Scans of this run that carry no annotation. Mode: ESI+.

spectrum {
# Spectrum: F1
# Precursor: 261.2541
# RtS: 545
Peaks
78.0389: 6
91.0521: 67
92.0604: 8
93.0683: 100
94.0558: 4
94.0740: 5
95.0769: 9
98.9739: 14
105.0689: 12
106.0730: 5
107.0612: 6
107.0845: 63
116.9804: 9
119.0839: 7
121.1005: 37
133.0986: 4
135.1158: 21
140.9796: 10
143.0008: 5
143.9825: 5
146.9765: 6
149.1329: 12
150.1323: 6
156.9992: 6
167.0031: 6
168.9883: 6
178.9841: 5
179.0331: 5
181.9737: 5
185.0047: 9
187.0202: 6
197.0120: 4
210.0833: 4
}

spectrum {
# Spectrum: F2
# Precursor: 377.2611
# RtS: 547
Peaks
77.0242: 29
91.0577: 25
93.0699: 22
95.0483: 46
102.9436: 30
107.0721: 26
113.0601: 27
121.0992: 52
123.0781: 37
123.1148: 45
135.0795: 23
135.1145: 27
147.1157: 32
149.1312: 29
151.9912: 48
169.0177: 30
172.9918: 27
186.9989: 41
189.0017: 29
189.1676: 24
201.0217: 37
205.0211: 29
219.2041: 21
223.0379: 28
279.0350: 25
328.1540: 28
334.1704: 97
335.1628: 100
351.1602: 22
352.1870: 29
}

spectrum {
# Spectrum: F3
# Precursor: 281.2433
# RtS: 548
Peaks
79.0509: 13
81.0691: 20
83.0835: 11
91.0529: 47
93.0674: 21
95.0840: 100
96.0879: 14
97.0626: 16
97.1005: 17
105.0688: 75
107.0844: 58
109.1000: 83
111.0783: 19
119.0839: 79
121.1001: 44
123.0788: 13
123.1164: 18
133.0999: 79
134.1045: 12
135.1161: 31
137.0966: 19
137.1333: 12
147.1156: 68
149.1312: 25
151.1114: 15
161.1325: 47
163.1458: 20
165.1261: 9
175.1474: 37
189.1643: 22
193.1584: 10
203.1779: 12
219.2072: 12
221.2271: 11
245.2275: 27
246.2298: 9
}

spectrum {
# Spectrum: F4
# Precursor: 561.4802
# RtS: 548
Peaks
95.0838: 51
97.0996: 38
105.0685: 25
107.0838: 26
109.0995: 62
111.1150: 20
119.0840: 34
121.1004: 35
123.1149: 35
133.1001: 61
135.1163: 37
137.0946: 21
137.1313: 30
139.1118: 15
147.1171: 55
149.1308: 37
151.1112: 19
151.1469: 25
161.1322: 63
163.1485: 41
165.1277: 31
165.1629: 18
175.1481: 50
179.1420: 22
179.1786: 16
189.1633: 33
193.1592: 30
207.1758: 16
219.2105: 14
221.2262: 20
245.2264: 100
246.2316: 19
263.2364: 100
264.2399: 20
293.2479: 19
543.4793: 20
}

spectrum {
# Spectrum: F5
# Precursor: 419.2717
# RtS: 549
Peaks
109.0965: 1
119.0842: 1
131.0873: 1
134.0238: 1
134.1007: 1
136.0359: 3
149.0953: 1
149.1329: 1
150.1304: 1
152.0323: 2
154.0459: 2
158.8986: 1
159.1135: 1
169.0342: 1
175.0772: 1
183.1114: 1
187.0096: 1
189.0059: 1
199.2054: 1
210.9256: 1
222.0761: 1
232.0958: 1
232.1337: 1
250.1064: 2
255.2044: 1
266.0495: 1
268.1301: 1
277.0836: 1
300.9699: 1
324.0270: 1
333.1779: 1
359.2568: 13
360.2649: 1
416.3195: 3
417.2987: 2
419.2774: 100
}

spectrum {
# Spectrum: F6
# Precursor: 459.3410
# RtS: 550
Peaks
95.0846: 9
107.0781: 3
121.1011: 4
123.1155: 4
135.1164: 7
137.0587: 4
137.0968: 7
147.1146: 5
149.0959: 19
153.1270: 4
161.0991: 3
163.1128: 9
164.0822: 6
165.0910: 100
166.0963: 10
166.9894: 3
173.1320: 4
177.0910: 23
177.1248: 4
177.1640: 5
187.1102: 5
189.0908: 11
191.1040: 13
199.1138: 8
201.1272: 4
203.1049: 11
203.1477: 5
205.1221: 34
206.1275: 6
219.1367: 10
337.2057: 15
355.2050: 4
413.3365: 4
441.3280: 4
442.3401: 3
444.3653: 4
}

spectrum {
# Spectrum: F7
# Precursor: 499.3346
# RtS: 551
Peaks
120.0807: 33
139.0739: 30
140.0690: 70
151.1141: 26
159.1231: 24
168.0492: 25
174.9836: 24
175.0558: 26
177.1654: 31
181.0520: 29
181.0804: 29
183.0663: 31
203.1126: 36
207.9861: 26
217.1994: 27
220.1705: 25
231.0191: 30
237.1153: 34
240.0167: 24
265.0573: 30
269.1273: 26
297.0753: 32
309.0791: 26
321.0741: 39
333.1901: 51
339.2425: 24
351.1997: 41
352.1899: 26
363.1727: 30
376.1224: 24
383.1915: 50
413.2198: 26
481.3246: 100
482.3032: 26
483.3517: 24
497.3179: 33
}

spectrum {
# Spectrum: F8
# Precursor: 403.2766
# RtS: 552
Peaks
109.1046: 59
133.9749: 85
148.9672: 49
149.9483: 46
149.9893: 71
152.0347: 55
185.0127: 69
203.0163: 76
343.2587: 100
355.9474: 55
356.1964: 55
401.2786: 46
}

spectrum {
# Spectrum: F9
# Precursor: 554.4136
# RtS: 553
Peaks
107.0873: 6
109.0999: 8
131.0019: 9
135.1162: 9
149.0120: 10
149.1309: 5
151.1485: 5
165.1686: 6
167.0213: 24
191.0237: 6
198.1283: 7
205.0406: 5
207.1294: 11
209.0308: 4
219.1423: 4
223.0465: 12
238.1152: 4
244.1439: 13
247.2348: 6
265.2559: 12
271.1585: 5
321.2097: 19
322.2300: 5
339.2197: 100
339.2797: 12
340.2234: 16
340.2910: 6
357.2356: 33
359.2395: 4
362.2375: 11
376.2737: 14
376.7718: 8
377.2340: 6
395.2469: 17
396.2406: 4
413.2546: 11
}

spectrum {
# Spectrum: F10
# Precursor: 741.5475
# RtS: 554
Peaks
109.1011: 8
121.0990: 11
135.1151: 6
149.1310: 7
163.1506: 6
189.1228: 8
210.1275: 19
219.1335: 11
231.0154: 11
245.0311: 14
247.2416: 22
259.0460: 12
265.2538: 42
266.2576: 9
273.0649: 12
315.1107: 7
339.2191: 16
339.2873: 24
355.1934: 12
359.2247: 9
376.7774: 7
377.2485: 6
379.2820: 100
380.2847: 33
381.2883: 19
382.2902: 11
388.2742: 72
388.7766: 24
401.2404: 6
403.2812: 12
411.2151: 11
413.2195: 39
414.2212: 15
415.2176: 27
416.2156: 6
455.2691: 7
}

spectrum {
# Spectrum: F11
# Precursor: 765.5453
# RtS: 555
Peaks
121.1002: 6
189.1201: 6
198.1235: 6
210.1289: 27
219.1345: 9
255.0514: 5
265.2515: 5
285.2577: 6
303.2690: 35
304.2701: 10
321.2780: 10
335.1897: 6
339.1102: 5
339.2917: 8
349.2021: 7
359.2272: 18
370.2667: 14
370.7670: 5
375.1950: 9
377.2367: 17
388.2716: 6
395.2106: 16
400.2762: 86
400.7778: 27
401.2374: 11
403.2821: 100
404.2863: 33
405.2892: 12
406.2931: 6
409.2621: 10
413.2237: 5
419.2483: 9
437.2204: 33
438.2176: 11
439.2231: 11
440.2177: 6
}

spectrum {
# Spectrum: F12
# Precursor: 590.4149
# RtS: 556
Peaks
98.9725: 10
109.1002: 11
113.0598: 7
121.0992: 14
123.0747: 6
123.1136: 5
135.0826: 6
147.1121: 7
149.0927: 5
153.0080: 8
163.1506: 5
175.1431: 6
177.1280: 7
180.0932: 5
180.1238: 5
189.1213: 18
198.1249: 22
210.1273: 31
211.0949: 6
237.0281: 5
285.0883: 6
299.0745: 6
303.2661: 5
335.2238: 20
359.2277: 85
360.2380: 22
361.2344: 9
363.2230: 12
370.2566: 6
377.2348: 100
378.2366: 9
400.2717: 18
400.7728: 13
401.2408: 26
402.2509: 6
419.2432: 21
}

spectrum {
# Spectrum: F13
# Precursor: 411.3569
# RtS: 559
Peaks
93.0682: 14
95.0840: 43
105.0680: 21
107.0842: 53
109.1001: 68
119.0842: 49
121.0998: 42
123.1135: 32
133.1000: 67
135.1159: 65
145.1003: 27
147.1155: 62
149.1316: 50
159.1166: 24
161.1325: 100
163.1476: 35
173.1333: 20
175.1484: 79
177.1630: 43
187.1485: 42
189.1631: 69
191.1790: 50
201.1632: 45
203.1790: 84
204.1807: 14
205.1957: 15
213.1632: 11
215.1800: 29
217.1952: 29
229.1962: 26
243.2120: 26
257.2279: 22
283.2413: 20
393.3506: 18
394.3568: 14
411.3616: 20
}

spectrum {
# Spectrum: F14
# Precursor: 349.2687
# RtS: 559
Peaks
109.0630: 7
110.0591: 5
123.0789: 19
135.0780: 6
136.0842: 3
179.1432: 100
180.1472: 12
259.1192: 5
293.2077: 6
331.2598: 4
349.2711: 16
}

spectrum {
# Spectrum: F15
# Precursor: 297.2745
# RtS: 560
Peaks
79.0516: 9
81.0665: 9
83.0848: 11
91.0542: 23
93.0675: 64
94.0719: 8
95.0835: 77
97.0630: 51
97.0994: 28
105.0698: 11
107.0843: 94
108.0885: 12
109.0999: 54
111.0790: 38
111.1145: 14
121.1006: 100
122.1038: 7
123.1153: 14
125.0951: 18
135.1156: 93
136.1187: 12
137.1318: 5
139.1114: 23
149.1315: 55
150.1340: 6
153.1268: 10
163.1469: 24
167.1414: 7
177.1642: 13
178.1670: 6
181.1587: 5
191.1780: 18
205.1938: 8
209.1909: 9
247.2437: 24
265.2523: 21
}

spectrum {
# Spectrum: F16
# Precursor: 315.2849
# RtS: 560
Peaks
91.0535: 16
93.0690: 60
94.0714: 9
95.0848: 47
96.0881: 10
97.0636: 31
97.0998: 27
105.0662: 7
107.0837: 77
109.1008: 36
111.0790: 27
111.1151: 12
121.1000: 94
122.1009: 11
123.1159: 12
125.0948: 17
135.0927: 7
135.1160: 100
136.1183: 15
137.1329: 11
139.1102: 15
149.1302: 40
150.1364: 13
153.1295: 10
163.1493: 24
167.1447: 8
177.1644: 35
178.1660: 7
181.1599: 9
191.1774: 18
205.1971: 11
243.2065: 7
247.2416: 53
248.2448: 10
265.2523: 22
266.2571: 7
}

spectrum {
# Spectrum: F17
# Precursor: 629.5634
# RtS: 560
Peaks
95.0841: 4
97.0997: 5
107.0839: 4
109.1002: 8
111.0792: 4
111.1157: 7
121.0994: 11
123.1150: 4
125.0948: 5
125.1316: 4
129.0899: 3
135.1162: 16
137.1312: 4
139.1103: 6
149.1314: 15
151.1474: 5
153.1269: 6
163.1481: 12
165.1631: 5
167.1427: 6
177.1641: 9
181.1579: 5
185.1516: 4
191.1795: 8
195.1739: 5
199.1692: 4
205.1941: 4
209.1892: 5
213.1854: 4
227.2002: 4
247.2421: 84
248.2456: 16
265.2526: 90
266.2553: 18
297.2786: 100
298.2825: 21
}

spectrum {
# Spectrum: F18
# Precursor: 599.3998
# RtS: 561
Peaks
95.0836: 13
109.0995: 16
121.0998: 12
135.1159: 12
169.0155: 10
173.1331: 10
181.0513: 13
183.0309: 16
187.0260: 20
195.0326: 10
195.0669: 10
197.0466: 12
199.0270: 14
201.0401: 14
209.0468: 12
223.0647: 11
241.0389: 11
269.0320: 11
283.0471: 18
285.2579: 12
297.0635: 11
303.2686: 46
304.2713: 11
321.2790: 100
322.2826: 23
335.1888: 14
339.1134: 14
349.2036: 12
374.2006: 14
375.1988: 39
377.2006: 11
395.2096: 17
437.2188: 53
438.2252: 25
439.2165: 18
440.2206: 12
}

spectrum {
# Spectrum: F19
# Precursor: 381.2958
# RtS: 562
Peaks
91.0528: 39
93.0685: 51
95.0480: 18
95.0842: 43
105.0684: 36
107.0837: 43
109.1001: 49
113.0586: 36
117.0681: 16
119.0840: 36
121.0997: 100
123.0792: 15
123.1160: 17
131.0831: 56
133.0999: 36
135.0797: 15
135.1160: 59
137.0954: 21
137.1306: 10
145.1006: 74
147.1163: 38
149.1314: 21
159.1165: 55
161.1337: 11
173.1327: 42
175.1471: 12
187.1473: 23
189.1639: 12
191.1798: 10
201.1655: 12
203.1793: 14
247.2423: 31
285.2565: 55
286.2607: 12
303.2666: 29
321.2785: 34
}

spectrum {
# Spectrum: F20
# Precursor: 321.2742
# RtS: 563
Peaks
81.0318: 23
81.0693: 40
91.0530: 86
93.0688: 46
95.0490: 21
95.0845: 100
96.0894: 29
105.0685: 74
107.0836: 77
109.0620: 21
109.1003: 96
113.0593: 75
117.0696: 35
119.0859: 68
121.0647: 17
121.0996: 67
122.1051: 23
123.0796: 24
123.1132: 29
131.0854: 66
133.1023: 92
135.0802: 17
135.1173: 45
137.0964: 14
145.1000: 37
146.1113: 14
147.1160: 35
149.0979: 14
149.1318: 14
159.1161: 21
163.1500: 14
167.1083: 17
173.1304: 23
177.1609: 20
189.1654: 17
201.1641: 14
}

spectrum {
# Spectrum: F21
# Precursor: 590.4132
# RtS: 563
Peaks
95.0832: 4
98.9727: 7
109.0994: 5
121.1028: 4
123.1154: 3
133.0993: 4
137.0945: 4
189.1223: 9
191.0220: 5
198.1247: 8
201.0083: 5
210.1279: 100
211.1371: 3
219.0182: 11
219.1333: 53
303.2673: 8
321.2786: 37
322.2851: 8
335.2258: 12
359.2255: 67
360.2299: 20
361.2370: 5
363.2223: 10
364.2251: 3
377.2361: 95
378.2395: 17
379.2448: 4
400.2742: 34
400.7753: 20
401.2375: 52
402.2430: 12
403.2422: 3
419.2469: 30
420.2484: 5
439.2163: 4
461.2551: 3
}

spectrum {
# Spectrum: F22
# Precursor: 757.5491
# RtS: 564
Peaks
377.2670: 24
378.2703: 6
403.2829: 100
404.2856: 23
405.2881: 4
}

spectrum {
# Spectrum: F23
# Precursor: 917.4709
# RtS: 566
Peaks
133.0984: 6
153.9958: 7
235.9323: 7
273.1910: 6
293.1143: 8
294.9534: 10
331.1407: 6
335.1938: 10
358.1809: 10
359.2264: 14
363.2108: 7
377.2361: 18
403.2842: 24
404.2812: 10
417.1483: 20
419.2436: 11
421.1289: 7
421.2626: 8
423.1341: 6
435.1137: 10
435.1474: 10
437.2275: 11
449.1277: 27
461.1405: 6
467.1040: 7
473.0627: 6
501.1632: 19
519.1746: 100
520.1693: 46
521.1755: 6
533.1527: 18
535.3028: 39
536.3056: 21
537.1265: 7
537.1815: 8
537.3000: 14
}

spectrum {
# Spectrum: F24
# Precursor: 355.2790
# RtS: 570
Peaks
95.0475: 52
96.0520: 4
113.0586: 100
114.0625: 6
277.2531: 41
278.2564: 9
295.2635: 21
296.2676: 4
}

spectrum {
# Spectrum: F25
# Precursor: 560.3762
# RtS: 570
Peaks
95.0469: 7
113.0602: 15
167.0343: 4
173.0112: 9
175.0061: 6
181.0509: 3
183.0318: 12
185.0289: 4
187.0256: 12
189.0219: 4
195.0681: 6
197.0480: 21
199.0417: 6
201.0426: 7
209.0830: 11
211.0747: 7
253.1097: 3
277.2526: 100
278.2557: 19
295.2650: 26
296.2664: 5
309.1711: 8
311.1659: 5
367.1947: 5
369.1961: 3
381.1949: 4
385.2071: 4
387.2042: 3
399.2028: 4
411.2073: 7
413.1995: 5
429.2183: 3
}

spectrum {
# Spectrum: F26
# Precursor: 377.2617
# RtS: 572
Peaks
81.0703: 4
91.0542: 9
93.0650: 4
95.0470: 5
95.0849: 7
97.0636: 3
105.0687: 10
107.0835: 9
109.0975: 6
111.0433: 6
113.0575: 35
117.0700: 7
121.1008: 9
125.0200: 8
131.0838: 10
133.0994: 10
135.1117: 8
145.0997: 8
147.1157: 5
149.1329: 7
163.1479: 6
173.1343: 7
175.1460: 6
187.1484: 4
189.1233: 4
199.1462: 4
203.1452: 4
203.1771: 4
205.1535: 5
219.2122: 5
225.1637: 4
271.2449: 4
295.2650: 19
317.2444: 9
335.2577: 4
377.2662: 100
}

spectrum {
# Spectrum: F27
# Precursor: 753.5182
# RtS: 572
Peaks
377.2665: 100
378.2705: 22
379.2727: 3
399.2512: 66
400.2543: 17
403.2822: 11
}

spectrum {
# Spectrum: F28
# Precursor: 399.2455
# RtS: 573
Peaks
80.0480: 5
93.9529: 6
115.9625: 15
116.9674: 7
117.0681: 6
119.0837: 7
135.1140: 10
147.1133: 6
150.9594: 12
155.0159: 6
168.0005: 7
173.1337: 9
177.0995: 6
187.0274: 7
190.9999: 7
205.0972: 5
246.9263: 8
264.0502: 6
393.9649: 6
395.9713: 6
399.2509: 100
}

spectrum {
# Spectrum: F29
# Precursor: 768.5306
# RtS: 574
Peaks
136.0380: 9
184.0720: 3
374.2686: 10
377.2663: 22
392.2805: 100
393.2827: 29
395.2784: 15
399.2502: 15
400.2521: 3
}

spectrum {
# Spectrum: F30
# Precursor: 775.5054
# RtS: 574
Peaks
184.0720: 4
377.2680: 12
392.2799: 13
393.2808: 3
395.2756: 32
396.2766: 12
399.2511: 100
400.2542: 26
401.2643: 5
403.2838: 68
404.2834: 11
}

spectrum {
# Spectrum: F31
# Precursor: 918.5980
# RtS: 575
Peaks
227.1465: 4
236.0925: 4
319.2401: 5
337.2535: 27
338.2571: 6
357.2782: 5
490.2963: 100
491.2991: 32
492.3034: 8
508.3076: 12
509.3123: 5
526.3142: 9
846.5692: 5
864.5818: 5
882.5997: 4
900.6041: 3
}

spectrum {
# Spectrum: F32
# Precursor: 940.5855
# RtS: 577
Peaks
166.1019: 5
185.1348: 7
352.2588: 5
483.3394: 5
486.3711: 6
490.2945: 5
548.3016: 9
549.2944: 6
601.4418: 7
940.5944: 100
}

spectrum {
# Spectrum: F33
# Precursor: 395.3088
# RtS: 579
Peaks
97.1034: 5
105.0663: 8
107.0846: 8
108.0342: 7
109.0997: 10
135.1148: 4
136.0367: 14
137.0461: 6
165.0886: 4
181.0524: 4
325.2097: 8
375.2834: 6
379.3226: 5
393.2850: 7
395.3102: 100
}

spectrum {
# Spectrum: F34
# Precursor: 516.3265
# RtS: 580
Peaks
132.0438: 7
134.0592: 31
135.0637: 3
160.0391: 50
161.0398: 5
178.0495: 100
179.0534: 11
196.0605: 15
238.0712: 44
239.0726: 5
}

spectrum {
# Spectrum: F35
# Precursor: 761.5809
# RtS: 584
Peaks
184.0732: 9
219.1734: 3
275.1995: 4
307.2260: 11
381.2970: 45
382.3002: 9
403.2824: 100
404.2851: 26
405.2885: 3
581.4218: 5
}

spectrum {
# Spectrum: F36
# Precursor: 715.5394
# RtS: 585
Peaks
177.0504: 4
335.2012: 3
335.2547: 100
336.2579: 24
403.2826: 37
404.2885: 6
}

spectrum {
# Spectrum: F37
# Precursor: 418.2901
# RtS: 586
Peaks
95.0872: 4
97.0991: 6
107.0832: 5
108.0415: 11
111.0777: 5
121.0996: 5
135.1165: 6
136.0383: 100
148.0759: 5
152.0329: 36
154.0509: 14
162.0167: 4
180.0308: 7
204.0626: 9
218.0811: 9
219.0834: 4
222.0752: 8
232.0948: 15
234.1131: 4
236.0882: 9
246.1168: 9
247.2367: 4
248.1278: 4
250.1061: 6
260.1285: 9
264.1212: 4
274.1445: 4
278.1407: 8
288.1580: 7
292.1520: 4
306.1763: 7
330.2041: 4
362.2292: 5
376.2531: 4
400.2859: 9
418.2943: 21
}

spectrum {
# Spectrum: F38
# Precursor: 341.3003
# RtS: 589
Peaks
77.0370: 7
81.0681: 16
82.0716: 8
83.0850: 6
93.0667: 5
95.0840: 100
96.0909: 7
97.0806: 4
97.1007: 13
109.1000: 57
110.1026: 11
111.1140: 5
123.1168: 27
131.0841: 4
263.2713: 4
281.2906: 5
}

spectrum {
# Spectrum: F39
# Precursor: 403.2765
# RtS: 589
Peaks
111.1206: 2
113.0573: 11
115.9612: 3
120.0727: 4
123.0821: 2
125.0194: 6
133.9770: 4
156.9566: 2
165.1658: 2
178.9734: 2
232.2095: 2
239.2031: 3
245.9346: 2
321.2790: 10
329.9550: 3
403.2822: 100
}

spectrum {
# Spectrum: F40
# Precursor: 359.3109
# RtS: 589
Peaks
79.0535: 3
81.0691: 20
83.0829: 3
93.0695: 6
95.0841: 100
96.0877: 5
97.1003: 12
109.1000: 77
110.1026: 5
111.1166: 9
123.1156: 21
137.1310: 8
151.1441: 3
281.2840: 12
}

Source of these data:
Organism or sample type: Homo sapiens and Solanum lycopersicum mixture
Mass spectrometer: maXis
Serum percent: 0
Extract: 70/30 methanol/water, SPE Oasis HLB
Material: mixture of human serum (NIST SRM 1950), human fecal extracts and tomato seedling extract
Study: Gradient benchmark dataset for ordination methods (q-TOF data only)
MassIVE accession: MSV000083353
